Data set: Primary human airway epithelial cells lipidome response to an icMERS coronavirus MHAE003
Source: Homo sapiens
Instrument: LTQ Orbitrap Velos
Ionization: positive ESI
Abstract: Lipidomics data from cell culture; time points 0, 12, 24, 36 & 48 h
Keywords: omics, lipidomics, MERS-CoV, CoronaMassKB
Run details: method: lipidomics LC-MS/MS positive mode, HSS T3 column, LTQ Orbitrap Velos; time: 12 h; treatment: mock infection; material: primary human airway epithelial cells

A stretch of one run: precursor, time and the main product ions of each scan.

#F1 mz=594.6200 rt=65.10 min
296.0486;97
559.8066;68
575.9160;55
576.8488;1000
577.7817;261

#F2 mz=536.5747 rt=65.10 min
281.1927;126
438.7604;201
503.2798;194
517.8726;125
519.0735;1000
519.8340;83

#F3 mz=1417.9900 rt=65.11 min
547.6964;79
575.7238;93
825.7111;636
826.8190;49
843.6444;1000
853.6774;534
871.6512;923
872.5273;59
897.8485;58
1164.0931;47
1400.4490;78

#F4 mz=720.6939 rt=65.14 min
184.1415;357
423.4477;50
450.4251;78
451.4309;155
576.7950;66
577.7347;113
579.6746;206
593.7241;54
594.5994;61
601.7642;68
633.7849;81
644.9011;217
662.7920;465
673.0153;52
675.9323;62
685.0170;94
685.9678;179
688.9092;66
701.9860;253
702.9625;1000
703.9142;422
705.8531;45

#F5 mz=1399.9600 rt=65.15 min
548.6573;196
549.7326;243
575.7632;278
576.7728;277
577.9278;171
578.7324;245
610.7135;77
805.6943;109
806.7571;122
821.8737;288
822.7936;636
823.7245;895
824.7688;462
825.8119;184
849.9066;166
850.8141;718
851.8323;1000
852.8232;930
853.7479;449
1014.0598;87
1381.5996;92
1382.7793;127

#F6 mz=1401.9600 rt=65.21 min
294.3638;126
632.7435;198
650.7920;102
659.6266;103
771.8322;135
798.0270;113
805.8782;99
823.8195;159
824.8544;121
841.8895;235
853.6174;109
1014.4635;100
1064.4596;180
1089.4366;169
1124.3977;191
1293.3722;112
1326.5714;132
1343.2666;109
1366.4034;143
1370.4547;242
1383.7045;144
1384.5759;1000

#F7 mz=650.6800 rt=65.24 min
632.0351;51
632.9224;1000
633.9284;45

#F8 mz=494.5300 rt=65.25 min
476.7033;1000

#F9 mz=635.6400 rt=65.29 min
102.0924;535
111.0587;519
129.0274;576
153.8992;486
182.0537;589
213.1842;484
214.9499;570
223.1492;540
313.7343;579
400.4292;589
514.0303;556
579.5257;1000

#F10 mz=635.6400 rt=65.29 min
325.4047;52
352.3871;45
533.7251;48
558.4893;54
575.8209;43
579.7403;324
599.9513;103
603.8093;97
607.9338;49
617.7966;1000
618.8550;348

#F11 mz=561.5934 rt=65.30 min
123.1068;41
477.6749;82
503.6827;55
505.6869;55
519.7881;63
525.7488;86
542.8212;149
543.7308;1000
544.7817;76

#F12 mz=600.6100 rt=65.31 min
265.0131;909
265.7437;59
391.6797;55
432.7379;55
460.7444;48
469.7443;194
474.4642;50
476.8949;51
488.6825;47
497.8096;49
502.9105;67
516.8015;67
540.6129;54
541.8842;49
542.8146;69
543.7466;91
544.8146;149
555.7659;46
564.7565;83
581.6778;218
582.8304;1000
583.8242;440

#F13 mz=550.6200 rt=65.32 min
301.1697;275
514.8113;85
531.7907;209
532.8034;1000
533.7681;135

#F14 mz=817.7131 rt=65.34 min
184.1369;1000
632.7567;117
676.7803;55
800.0590;144

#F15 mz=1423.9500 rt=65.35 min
95.0856;62
135.1166;47
237.2216;54
256.9582;85
274.9691;1000
275.9735;76
276.9737;59
547.4705;56
548.4779;54
573.4870;143
574.4910;194
575.4988;245
576.5069;255
577.5078;94
601.5208;52
602.5217;65
603.5266;50
1298.1884;44

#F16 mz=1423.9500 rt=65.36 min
547.6633;97
548.6630;83
573.6703;234
574.6951;275
575.6952;360
576.7187;297
577.7781;72
601.7598;79
602.7751;92
821.6609;248
822.6849;309
823.6926;107
831.7255;51
832.7902;52
847.7377;694
848.7295;997
849.7214;1000
850.7136;928
851.7081;299
875.7502;247
876.7563;371
877.7283;122

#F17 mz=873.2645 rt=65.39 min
142.0712;71
152.1972;77
184.0731;1000
185.0766;265
186.0777;139
194.7825;65
287.8191;69
291.0368;63
309.1517;62
327.9951;63
434.9266;61
554.3190;56
604.8386;62
780.0643;66
785.7098;62

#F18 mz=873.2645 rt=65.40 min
184.2123;80
186.2361;70
245.3107;71
268.8749;59
311.3648;69
377.3495;65
626.9427;70
631.9276;76
688.0170;208
688.9661;1000
689.9833;469
757.1403;69
785.7258;78
801.1176;82
814.0023;112
816.2258;60
829.2327;60
837.0659;62
839.9657;83
856.1783;290
857.1703;289
857.9979;78

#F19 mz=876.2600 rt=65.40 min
431.6527;219
601.8192;387
602.7679;196
605.0200;172
606.9169;191
607.9004;148
699.9777;142
717.0854;161
735.9587;310
749.9431;201
754.1681;204
760.7179;208
766.2501;163
814.1255;185
818.0914;308
818.9796;241
820.7512;186
833.9030;243
840.9606;145
858.2067;1000
859.1672;804
859.9286;179

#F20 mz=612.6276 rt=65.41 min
192.2390;71
355.2708;317
356.3299;330
357.2587;423
426.7725;122
487.8331;80
524.8339;92
529.7966;80
538.8087;85
541.9662;118
547.8779;192
552.6679;99
555.8741;66
556.8268;78
559.8015;149
561.8749;123
566.9048;95
577.7495;298
579.2485;150
593.8912;234
594.8096;1000
595.8274;266

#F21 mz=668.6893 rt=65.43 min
436.6868;69
454.6711;72
482.7031;153
496.6899;42
510.7204;41
608.8815;75
622.8905;88
632.9023;47
634.9323;44
650.0052;57
650.9086;1000

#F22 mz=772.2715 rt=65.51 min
149.0448;563
167.0553;216
184.0732;237
221.0840;1000
225.0427;788
227.0219;50
239.0946;647
281.0510;265
295.1029;334
299.0616;500
313.1137;61
355.0697;130
369.1217;134

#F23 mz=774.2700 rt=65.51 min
149.0448;724
151.0415;116
167.0553;260
184.0732;938
221.0841;1000
222.0846;261
223.0806;245
225.0428;819
226.0429;208
227.0387;211
239.0947;640
240.0954;175
241.0913;178
281.0509;229
283.0484;115
295.1031;235
296.1034;103
297.1008;128
299.0616;414
300.0620;158
301.0590;186
369.1219;104

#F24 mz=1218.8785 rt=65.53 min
561.7667;171
590.5526;224
605.7282;199
616.6144;399
632.5531;289
642.5700;310
656.7215;209
657.7584;290
658.6602;197
731.2298;183
880.9171;215
906.2535;175
950.1349;191
1057.1194;287
1078.3789;204
1107.4185;278
1158.8699;215
1175.5673;177
1183.4403;285
1187.2483;191
1201.1299;1000
1201.7690;261

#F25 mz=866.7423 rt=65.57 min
109.1018;134
116.1241;66
119.9669;52
120.9657;230
146.9815;586
184.0729;1000
207.9975;520
226.9245;69
250.0853;63
264.2682;137
359.2480;53
377.6541;63
496.5441;86
497.5427;158
659.5882;74
683.6492;228
693.7156;52
756.3009;62
795.7841;58

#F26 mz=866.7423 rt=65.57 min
496.7170;85
497.8111;59
659.9355;43
681.9105;54
683.9177;61
686.9287;129
725.9281;54
769.0900;41
779.8654;62
806.9053;109
807.8785;663
848.9851;1000

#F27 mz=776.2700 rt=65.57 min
149.0447;950
150.0437;188
151.0411;313
167.0553;271
184.0730;929
185.0760;153
221.0838;1000
222.0844;394
223.0806;659
225.0426;829
226.0424;402
227.0388;617
239.0945;619
240.0954;277
241.0911;469
281.0505;194
283.0481;204
295.1034;158
297.1001;196
299.0613;344
300.0614;243
301.0591;461

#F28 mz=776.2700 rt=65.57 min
184.0857;95
206.9999;142
209.0387;120
221.1575;526
222.1313;265
223.1056;388
224.0882;137
295.1849;379
296.1555;268
297.1464;590
298.1502;156
299.1440;138
369.2376;337
370.2475;341
371.2071;748
372.2126;285
373.2939;267
445.3110;154
447.3308;92
719.8458;93
758.0409;194
759.2601;1000

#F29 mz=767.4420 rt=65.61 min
340.0622;217
394.1959;70
625.7467;67
626.8588;73
655.8129;49
693.7808;146
703.7773;46
707.8425;53
708.8601;54
710.9326;125
711.7970;1000
723.1616;41
723.8942;57
724.8273;43
731.9310;49
748.9047;264
749.8555;883
750.7146;547

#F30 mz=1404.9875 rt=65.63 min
353.3867;314
378.1657;290
696.0986;443
775.6847;313
781.8832;421
786.5505;282
801.8661;381
803.2151;300
818.5850;396
844.5802;673
1089.5636;360
1120.8735;297
1128.5386;275
1158.7889;291
1201.3098;637
1218.4044;278
1314.2488;310
1353.6349;307
1367.2681;796
1386.4065;788
1387.6093;1000
1400.4301;822

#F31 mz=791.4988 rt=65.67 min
322.0944;444
323.2287;168
435.6595;970
525.5234;73
560.8529;62
605.8610;173
606.7746;170
607.7394;1000
620.5884;60
668.9535;289
691.9436;54
693.9281;56
694.8336;94
732.8744;70
733.8524;94
735.8671;106
736.7516;314
749.8174;71
760.9106;60
773.9014;318
774.9717;664
775.6941;991

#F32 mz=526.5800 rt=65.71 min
507.8688;1000
508.8613;93

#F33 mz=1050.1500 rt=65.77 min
524.5761;505
525.5797;1000
526.5832;501

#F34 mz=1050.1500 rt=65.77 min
524.9624;842
525.7809;1000
526.6785;350

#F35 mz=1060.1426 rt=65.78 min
268.2995;90
296.3307;101
431.3028;358
459.3327;43
471.3359;54
472.3324;50
473.3487;51
518.5609;45
524.5757;936
536.5756;1000

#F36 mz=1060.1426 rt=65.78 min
431.4420;188
472.4636;49
473.4742;64
524.7744;1000
525.8180;48
536.7733;982
1042.2882;93

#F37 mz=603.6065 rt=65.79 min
265.3134;87
267.3273;44
323.3965;63
393.4694;101
491.6713;62
505.6589;87
519.6644;120
533.6600;85
545.8002;52
547.7325;89
557.8425;58
567.7849;131
573.8018;120
584.8868;84
585.7925;1000
586.9152;94

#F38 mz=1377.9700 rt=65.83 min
309.7400;312
649.9501;258
674.1116;226
767.7546;349
769.7770;303
774.8632;153
784.8512;227
786.7843;205
790.8715;289
791.9244;299
801.5508;488
1067.4415;191
1076.3212;238
1125.2466;199
1165.1648;202
1224.4392;416
1290.4728;227
1318.4403;312
1342.6422;285
1345.8969;169
1359.5750;515
1360.6666;1000

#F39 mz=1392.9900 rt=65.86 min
411.1655;635
421.4068;547
435.0873;511
480.9294;1000
613.5668;604
616.0890;438
731.7645;679
758.5430;457
766.8206;601
772.0051;488
832.4673;573
868.3632;437
911.5609;564
989.0006;614
1025.5522;540
1127.0070;512
1176.0662;433
1242.7905;878
1258.1407;515
1263.2587;805
1375.7065;628
1390.9609;847

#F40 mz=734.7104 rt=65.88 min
184.1405;1000
437.5367;236
461.6716;54
463.5478;314
465.5457;104
491.5814;188
519.5992;199
547.7451;61
549.7504;57
573.7177;153
575.8052;52
601.8601;53
658.8816;328
676.8438;396
677.8041;55
689.9653;92
697.9945;59
698.8646;105
699.8912;200
715.9167;289
716.9496;659
717.8748;449

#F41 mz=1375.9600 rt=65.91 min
312.7603;344
438.6896;266
517.7367;290
549.7017;460
765.8400;337
771.6632;385
814.7826;383
852.8246;328
854.7982;701
914.8912;356
977.7903;328
988.0729;773
1051.4369;345
1077.0038;352
1180.7357;540
1206.7483;396
1240.3212;257
1312.4282;747
1318.8790;353
1337.9209;298
1358.6357;1000
1362.2500;606

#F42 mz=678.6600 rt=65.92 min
620.9915;122
660.0288;117
660.8987;1000
661.8472;163

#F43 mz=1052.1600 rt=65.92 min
524.5756;169
525.5797;680
526.5829;1000
527.5858;695
528.5883;168

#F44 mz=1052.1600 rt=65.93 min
524.8411;211
525.8339;751
526.8118;1000
527.8019;560
528.8231;146

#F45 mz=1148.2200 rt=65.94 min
111.9456;82
151.0989;75
173.0475;79
212.7612;65
348.0680;77
356.3874;93
356.9603;66
391.6770;86
392.3446;66
424.0577;67
517.8226;64
524.5787;313
525.5747;76
623.6511;216
624.6631;1000
640.6426;72
646.9839;70
689.8596;68
790.1724;80
953.9374;69
979.5723;86
1120.9725;70

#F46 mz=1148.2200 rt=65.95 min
524.7352;102
622.8585;120
623.8767;296
624.8643;1000

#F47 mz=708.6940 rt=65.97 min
407.6612;51
467.6621;256
482.6780;50
491.7097;51
493.7237;157
537.8199;93
603.8151;93
621.9788;48
628.0391;40
632.9570;202
645.9451;82
650.8058;363
651.8320;216
652.7463;426
653.7472;87
663.8185;82
673.9595;86
677.0822;43
690.0599;214
690.9443;1000
691.8656;580
693.0140;46

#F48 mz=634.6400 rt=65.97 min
252.2682;105
253.2717;119
254.2752;42
264.2684;726
265.2717;1000
266.2750;338
268.2997;145
282.2789;165
283.2821;219
284.2854;79
293.3028;58
616.6349;128
634.6337;101

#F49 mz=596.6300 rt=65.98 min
102.0262;11
123.1167;13
188.0905;10
201.1276;37
206.2382;12
239.2374;17
240.2382;22
267.2688;41
268.2719;47
269.2747;21
295.2980;13
296.3023;42
297.3042;29
315.9124;11
323.3315;15
324.3347;20
419.1551;12
484.4089;12
525.5726;12
577.6435;27
578.6266;20
596.6308;1000

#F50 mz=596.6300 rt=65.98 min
173.1711;159
201.2064;598
202.0002;50
219.2638;54
368.6647;82
521.8085;74
536.8241;51
543.8881;109
560.7314;104
561.8950;331
562.8867;44
577.9049;187
578.8863;513
579.8954;1000

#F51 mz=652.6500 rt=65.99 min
589.8502;139
606.9268;422
616.9879;50
633.9164;206
634.8906;1000
635.7625;178

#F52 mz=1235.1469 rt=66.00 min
528.8080;325
545.5449;241
603.9026;285
604.7723;458
605.6432;322
624.6681;474
647.6133;445
654.6653;346
658.6244;430
660.8365;364
673.8163;468
711.7451;706
768.7651;227
843.7899;331
951.3022;240
977.0901;232
979.0111;224
1051.3749;230
1175.2726;344
1178.4016;226
1217.4220;1000
1218.6180;268

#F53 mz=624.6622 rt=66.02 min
301.3664;152
522.8109;158
605.9360;127
606.9108;1000

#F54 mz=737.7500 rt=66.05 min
438.8130;51
519.7628;43
537.7177;42
569.8665;48
625.8618;55
650.8773;150
661.9711;47
674.9352;74
676.5305;40
677.8058;80
680.0267;88
681.8132;733
693.0302;42
702.0632;66
702.7933;131
705.8926;44
719.8813;1000
720.9199;424

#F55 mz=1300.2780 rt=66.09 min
483.9250;152
586.9971;167
640.0338;156
659.7626;213
679.8035;162
697.8481;174
722.7072;166
723.9783;160
725.7695;157
738.9112;319
739.8920;600
741.9576;146
776.9010;181
959.9176;242
961.9492;170
990.1219;136
1062.0358;186
1086.3229;163
1266.5879;209
1268.4288;302
1282.3652;1000
1283.5459;134

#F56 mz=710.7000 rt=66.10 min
204.1020;45
598.4464;147
652.6638;43
653.5026;103
654.5084;1000

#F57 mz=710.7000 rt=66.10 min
653.0007;80
653.7628;299
654.7644;1000
655.7830;72
675.7756;44
691.8746;104
692.9531;241
693.8918;74

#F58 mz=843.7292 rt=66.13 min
184.1700;1000
658.8273;182
682.0204;84
826.0156;415

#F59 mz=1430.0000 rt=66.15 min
312.1494;383
524.8176;454
577.6396;583
749.8145;310
805.7111;320
823.8982;283
852.0085;287
853.1328;1000
853.8983;717
854.9679;532
869.8053;341
913.8511;482
1163.6228;302
1175.0055;523
1218.5363;329
1230.6073;350
1354.5267;661
1366.7864;372
1368.9365;319
1370.6942;537
1411.7916;515
1412.6691;756

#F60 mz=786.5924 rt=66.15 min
184.1277;1000
184.9360;67
364.4016;536
390.4276;113
392.4305;606
423.5133;223
645.9558;48
669.9691;46
699.8916;80
728.8901;48
768.0203;319
768.9341;540
769.9991;58

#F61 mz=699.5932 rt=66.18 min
357.4045;524
375.3983;151
429.4254;1000
430.1078;65
681.7191;608

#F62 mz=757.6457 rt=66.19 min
184.1860;66
364.4419;64
390.6769;57
490.7417;104
505.5829;59
626.9565;49
640.8790;95
644.8356;147
645.8935;70
697.9169;106
698.8987;76
699.9204;428
701.9414;70
712.0514;59
712.9994;53
722.0856;85
725.9889;57
738.9009;228
739.9408;1000
740.9169;92

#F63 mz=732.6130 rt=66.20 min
102.9849;157
120.9954;615
184.0731;1000
193.0161;108
